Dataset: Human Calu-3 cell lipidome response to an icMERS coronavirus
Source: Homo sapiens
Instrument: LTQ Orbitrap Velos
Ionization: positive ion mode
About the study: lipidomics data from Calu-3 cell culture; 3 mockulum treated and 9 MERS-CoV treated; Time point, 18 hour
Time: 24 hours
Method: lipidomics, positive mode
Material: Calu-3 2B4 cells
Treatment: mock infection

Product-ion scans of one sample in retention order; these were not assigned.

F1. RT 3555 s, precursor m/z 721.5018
184.0112 = 999
184.9927 = 112
580.6619 = 70
597.7019 = 52
703.5465 = 45

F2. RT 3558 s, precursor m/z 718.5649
379.2807 = 999
378.2881 = 726
184.0040 = 563
380.2805 = 548
577.5641 = 482
700.6173 = 344
393.3108 = 301
340.3017 = 257
392.3115 = 199
394.2988 = 169
339.2948 = 166
341.2827 = 143
699.6311 = 108
365.2612 = 93
326.2691 = 75
364.2611 = 73
366.2863 = 45
325.2526 = 43

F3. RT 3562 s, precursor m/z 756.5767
364.2918 = 999
365.2943 = 637
363.2885 = 580
393.2946 = 180
697.5151 = 124
392.2927 = 115
394.2971 = 103
184.0728 = 62
146.9815 = 58
295.3181 = 46
551.5437 = 46
95.0850 = 45

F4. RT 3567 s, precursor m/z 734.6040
183.9836 = 999
593.5634 = 255
636.6212 = 117

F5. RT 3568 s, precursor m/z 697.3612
323.3107 = 999
680.3745 = 508
340.0117 = 300
305.2957 = 201
679.4723 = 140

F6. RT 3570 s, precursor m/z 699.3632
682.2091 = 999
323.3289 = 847
325.3307 = 436
324.3598 = 352
342.0288 = 233
340.0807 = 175
305.3733 = 156
341.0936 = 107
680.6328 = 101
306.3542 = 70
307.3684 = 58
280.2623 = 48

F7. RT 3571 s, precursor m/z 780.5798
639.7162 = 999
393.3712 = 973
392.3902 = 787
418.4003 = 539
721.6316 = 430
394.3687 = 421
762.6980 = 380
388.3730 = 340
390.3620 = 216
389.3652 = 213
387.3885 = 209
421.4149 = 208
420.4122 = 146
363.3621 = 136
761.7047 = 132
422.3994 = 103
391.4391 = 80
736.6320 = 59
360.3386 = 48
364.3857 = 45

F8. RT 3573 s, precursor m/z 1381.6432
814.7133 = 999
1364.0146 = 406
788.8840 = 289
798.8027 = 274
1263.5117 = 231
1321.5900 = 153
815.6776 = 147
786.9038 = 127
1083.0245 = 126
1363.1294 = 120
782.4026 = 117
1030.7501 = 114
1015.6366 = 113
1092.5283 = 112
837.5580 = 111
309.1928 = 105
1022.7113 = 104
388.1043 = 103
1034.6949 = 101
1135.8518 = 97
1137.6808 = 97
1348.1898 = 97
568.6761 = 94
1178.8950 = 92
810.7184 = 89
550.2768 = 87
816.6536 = 87
551.1223 = 86
566.9224 = 84
1014.8058 = 82
1259.1089 = 77
823.8026 = 73
670.3453 = 72
567.6742 = 69
783.0811 = 68
574.7871 = 67

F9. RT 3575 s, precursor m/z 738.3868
695.6121 = 999
295.3339 = 87
378.3191 = 78
294.2959 = 69
400.3248 = 65
597.5873 = 50
414.4375 = 45
720.7032 = 45
679.6617 = 41

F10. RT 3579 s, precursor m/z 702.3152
339.2884 = 999
702.3190 = 280
364.2600 = 149
266.2825 = 65
311.2569 = 45

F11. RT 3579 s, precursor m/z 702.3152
364.2931 = 999
339.3438 = 303
684.5988 = 131

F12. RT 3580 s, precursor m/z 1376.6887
850.8013 = 999
1012.9230 = 621
810.7642 = 506
1241.9312 = 471
1358.3966 = 395
1359.9966 = 391
1359.0400 = 333
1331.2130 = 333
1317.5305 = 272
550.2994 = 261
1343.1161 = 243
733.7156 = 239
852.8702 = 239
839.9215 = 215
770.6537 = 213
838.5521 = 209
731.9155 = 209
1099.3328 = 207
693.6862 = 199
811.5188 = 194
627.3464 = 192
1095.6980 = 189
1321.7875 = 185
782.7643 = 171
554.3464 = 163
372.7102 = 151
1062.7854 = 140
653.6038 = 140
489.2571 = 140
1037.3560 = 140
819.5576 = 139
483.4494 = 133
667.4434 = 132
968.9689 = 131
651.4254 = 123
1315.2030 = 118

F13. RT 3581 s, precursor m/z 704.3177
184.0726 = 999
180.8023 = 63
120.8425 = 56
459.3733 = 56
582.5871 = 55
563.2501 = 53
347.7797 = 52
565.3796 = 51
139.1300 = 50
240.0209 = 50
98.8899 = 50
124.8818 = 48
152.1058 = 47
101.1011 = 47
201.1792 = 46
576.6801 = 45
291.3650 = 44

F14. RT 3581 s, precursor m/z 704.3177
365.2610 = 999
364.2080 = 779
183.9318 = 738
563.6483 = 680
366.2357 = 379
340.2707 = 305
686.7236 = 299
685.6396 = 297
392.3597 = 199
339.3798 = 176
341.2397 = 135
378.3346 = 84
185.0511 = 78
313.3224 = 53
644.3278 = 47
687.7788 = 45

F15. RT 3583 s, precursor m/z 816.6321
184.0123 = 999
631.6406 = 304
185.0096 = 251
757.6219 = 197
186.0005 = 85
773.5777 = 82
693.6618 = 70

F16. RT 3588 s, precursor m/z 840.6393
183.9628 = 999
655.6047 = 922
840.6287 = 402
781.6737 = 144
753.5668 = 96
782.6884 = 71
633.5942 = 69
207.9075 = 64
742.7427 = 56
717.5610 = 52

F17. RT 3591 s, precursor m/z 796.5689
184.0728 = 999
655.5645 = 230
369.3354 = 113

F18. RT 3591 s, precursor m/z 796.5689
655.6180 = 999
183.9921 = 184
736.6199 = 118
737.5763 = 73

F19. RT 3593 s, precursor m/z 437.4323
383.3873 = 999
95.0850 = 988
109.1007 = 759
97.1006 = 607
437.4310 = 539
123.1164 = 416
111.1163 = 350
135.1163 = 262
139.1114 = 214
103.0749 = 214
149.1322 = 212
121.1007 = 189
137.1321 = 175
125.0956 = 173
163.1477 = 155
153.1270 = 146
167.1426 = 129
125.1322 = 116
97.0643 = 101
177.1635 = 100
107.0850 = 97
117.0905 = 94
271.2622 = 86
151.1480 = 81
111.0800 = 79
187.1691 = 79
257.2467 = 79
243.2310 = 76
229.2148 = 70
181.1584 = 69
215.1997 = 67
93.0694 = 66
201.1841 = 62
299.2935 = 60
285.2776 = 56
115.0749 = 55

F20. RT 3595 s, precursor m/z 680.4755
662.6152 = 999
663.6506 = 464
624.3561 = 209
622.6841 = 180
620.6082 = 161
583.6356 = 126
644.7465 = 95
311.3741 = 95
535.6505 = 87
441.2946 = 68
603.6324 = 65
619.2610 = 63
561.6291 = 61
557.5029 = 58
621.5507 = 57
645.5850 = 49
598.4211 = 49
604.5723 = 44
562.5335 = 41
625.5302 = 40

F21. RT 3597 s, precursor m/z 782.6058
146.9815 = 999
723.5292 = 568
184.0728 = 415
599.4904 = 327
577.5703 = 221
577.4968 = 188
390.3073 = 86
418.3385 = 78
599.5647 = 76
419.3424 = 63
391.3120 = 61
724.5354 = 49
95.0850 = 43

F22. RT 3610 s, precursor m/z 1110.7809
624.7004 = 999
948.7599 = 350
606.7771 = 185
786.7514 = 171
1092.8190 = 96

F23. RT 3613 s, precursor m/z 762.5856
184.0072 = 999
294.3245 = 222
184.9971 = 148
663.5358 = 125
638.6741 = 75
621.6877 = 63
186.0013 = 54
637.6666 = 45

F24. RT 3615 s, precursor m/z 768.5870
709.6578 = 999
627.6630 = 500
406.3773 = 103
390.3398 = 94
725.5687 = 86
708.8583 = 56
750.6653 = 46
432.4016 = 43

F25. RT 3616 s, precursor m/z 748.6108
183.9916 = 999
748.6124 = 375
607.6212 = 334
184.9969 = 194
364.2551 = 113
185.9684 = 65
385.2920 = 45
606.6323 = 44
730.6517 = 40

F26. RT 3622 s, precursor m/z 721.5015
183.9967 = 999
184.9803 = 230
364.2507 = 177
705.6022 = 143
704.7345 = 134
566.7175 = 72
703.6558 = 61
185.9748 = 57
679.5821 = 50
565.8137 = 49
663.6501 = 44
581.6925 = 43
623.6368 = 43

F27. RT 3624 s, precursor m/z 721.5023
184.0109 = 999
184.9682 = 123
703.7264 = 65
565.6291 = 54
580.6700 = 42

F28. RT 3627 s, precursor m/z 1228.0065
760.7441 = 999
1210.2290 = 315
794.9890 = 163
847.8223 = 149
1168.2592 = 121
1198.2416 = 120
727.6462 = 118
820.9014 = 113
956.9952 = 111
681.6027 = 110
1053.5327 = 100
827.3203 = 98
902.0416 = 97
1102.9023 = 93
885.6277 = 90
935.7792 = 85
1098.2723 = 82
1183.9398 = 80
900.0873 = 78
788.1352 = 77
1124.1715 = 75
1182.0671 = 69
1108.1500 = 68
549.4351 = 67
1039.9005 = 66
895.6043 = 60
940.8733 = 57
788.8785 = 57
801.9311 = 56
628.8662 = 55
1096.2615 = 52
1082.5122 = 52
769.4862 = 52
877.9335 = 51
1148.6860 = 51
889.9347 = 49

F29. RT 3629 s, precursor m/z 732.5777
393.3293 = 999
365.3041 = 854
392.3422 = 631
364.3224 = 628
394.3172 = 587
714.6608 = 490
366.2964 = 428
368.3691 = 280
340.3130 = 241
369.3691 = 211
367.3501 = 170
339.3240 = 149
341.3246 = 139
184.0256 = 127
713.7767 = 53
591.6071 = 50

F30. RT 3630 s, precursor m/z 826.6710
184.0727 = 999
185.0764 = 187
685.5508 = 125
783.5263 = 100
164.0079 = 74
120.9657 = 67
186.0772 = 59
487.2198 = 56
222.0130 = 41

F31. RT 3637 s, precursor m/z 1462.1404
731.6161 = 999
732.6387 = 928
730.5997 = 538
392.3767 = 385
982.8855 = 318
982.0516 = 216
1444.0618 = 209
981.0707 = 198
393.3079 = 183
589.5246 = 165
772.7748 = 143
367.3813 = 131
339.3394 = 128
590.5744 = 102
364.1791 = 68
794.7194 = 59
1435.5365 = 59
735.4475 = 57
705.7491 = 54
1374.2977 = 54
1090.0216 = 51
896.7050 = 50
1254.1328 = 49
340.2112 = 48
845.4756 = 47
591.5863 = 45
1048.1216 = 44
929.7638 = 43
1262.0300 = 42
736.9258 = 40

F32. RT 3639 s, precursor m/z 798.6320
183.9891 = 999
657.6360 = 652
738.6151 = 433
739.5872 = 148
737.6462 = 47

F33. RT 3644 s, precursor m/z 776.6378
184.0114 = 999
185.0026 = 196
652.6795 = 123
776.6458 = 111
186.0109 = 52

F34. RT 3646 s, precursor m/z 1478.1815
774.6938 = 999
748.6110 = 772
706.6954 = 594
772.5971 = 572
705.6108 = 326
775.7134 = 289
405.3400 = 288
605.7190 = 249
1460.2161 = 239
746.4894 = 217
601.6766 = 175
1436.5576 = 143
956.8427 = 141
607.5919 = 130
998.7710 = 127
977.8187 = 125
744.8168 = 124
603.6695 = 118
703.6697 = 114
732.6338 = 107
889.7705 = 102
885.0511 = 99
967.9310 = 99
606.6089 = 98
982.7164 = 95
1129.5560 = 87
802.4805 = 86
874.0449 = 85
1262.4784 = 83
1418.0323 = 76
1320.1221 = 70
955.7566 = 68
1355.0438 = 64
747.8391 = 64
851.6896 = 64
786.8798 = 62

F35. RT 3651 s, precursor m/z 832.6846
691.7748 = 999
447.4288 = 911
773.6409 = 638
814.7050 = 548
446.4821 = 507
184.0358 = 504
448.4061 = 463
647.6769 = 427
633.7867 = 400
418.3755 = 379
386.3204 = 204
774.8140 = 175
789.6052 = 152
385.3267 = 148
415.3845 = 124
387.4354 = 123
803.4836 = 80
745.6467 = 75
670.7008 = 71
185.1657 = 68
444.4421 = 59
663.7714 = 49
815.6492 = 47
355.1543 = 47
390.4066 = 47
691.1286 = 45

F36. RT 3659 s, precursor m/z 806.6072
665.6587 = 999
446.3917 = 708
392.3439 = 496
415.3840 = 233
788.7032 = 158
361.3204 = 117
418.3508 = 95
421.3900 = 70
420.4010 = 64
184.0137 = 52
607.6776 = 45

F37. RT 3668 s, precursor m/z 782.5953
146.9814 = 999
599.4976 = 778
184.0727 = 491
577.5128 = 452
723.4924 = 209
362.2755 = 112
361.2722 = 82
363.2788 = 66
467.2519 = 63
264.2675 = 46
421.3266 = 45
323.3492 = 45

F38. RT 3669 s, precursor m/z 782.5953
421.3580 = 999
420.3850 = 659
723.5416 = 555
422.3275 = 485
641.6218 = 473
764.6473 = 248
362.2977 = 209
361.2946 = 136
390.3038 = 113
763.7025 = 108
363.2935 = 103
599.5613 = 79
393.3088 = 78
392.3287 = 44

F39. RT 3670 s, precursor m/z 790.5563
183.9578 = 999
605.5775 = 627
184.9617 = 215
747.5693 = 133
185.9942 = 64
772.7498 = 51
649.5419 = 45
731.6559 = 45
771.6370 = 43

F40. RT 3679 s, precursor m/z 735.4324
379.3426 = 999
183.9976 = 468
361.3931 = 331
321.9885 = 261
718.4742 = 260
611.6277 = 243
594.6801 = 147
589.6313 = 133
717.8203 = 110
637.6486 = 110
593.6195 = 97
716.6621 = 66
615.6521 = 65
592.7007 = 47
184.9675 = 42
